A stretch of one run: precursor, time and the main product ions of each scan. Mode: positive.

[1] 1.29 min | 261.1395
mz,intensity
86.094,68
109.083,38
115.074,47
132.105,100
133.957,35
137.094,34
170.120,35
187.083,31
189.167,49
204.142,42
217.170,34
220.086,40
244.113,38
259.237,38

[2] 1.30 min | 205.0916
mz,intensity
118.063,3
144.080,4
146.060,17
147.059,2
159.093,5
170.060,4
188.071,100
189.072,11

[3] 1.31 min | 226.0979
mz,intensity
85.098,41
143.960,57
154.941,72
178.986,98
183.066,100
183.159,22
186.957,35
209.022,16
210.052,76

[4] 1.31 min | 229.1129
mz,intensity
82.028,26
109.863,15
164.933,13
181.960,17
183.117,100
183.215,5
206.966,10

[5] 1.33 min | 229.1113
mz,intensity
86.094,18
118.089,39
176.971,16
183.116,100
184.117,24
186.954,15
187.982,14
188.174,26

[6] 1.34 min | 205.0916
mz,intensity
118.063,2
146.059,14
159.091,3
188.071,100
189.074,13

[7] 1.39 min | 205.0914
mz,intensity
118.065,3
132.080,3
144.084,3
146.060,26
159.092,6
170.062,3
188.070,100
189.073,9

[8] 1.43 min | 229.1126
mz,intensity
111.112,31
115.083,28
118.089,59
133.100,28
165.088,21
183.112,100
186.120,44

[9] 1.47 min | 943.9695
mz,intensity
310.003,100
559.950,83
589.930,62
652.774,49
700.034,66
703.863,23

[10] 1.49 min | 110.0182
mz,intensity
90.008,11
90.152,2
90.524,8
98.511,100
99.507,5

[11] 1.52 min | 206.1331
mz,intensity
76.076,38
147.961,42
158.118,33
170.116,100
171.117,34
187.985,15
188.073,94
188.130,35
189.137,49
192.053,29

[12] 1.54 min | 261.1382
mz,intensity
84.041,26
118.082,28
132.100,100
136.108,18
178.100,65
198.114,40
200.023,47
215.134,60
243.131,67
244.121,40

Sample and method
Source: Homo sapiens
Mass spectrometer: maXis
Preparation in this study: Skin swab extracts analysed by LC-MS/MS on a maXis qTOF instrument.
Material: skin swab extract
Title: skin swabs
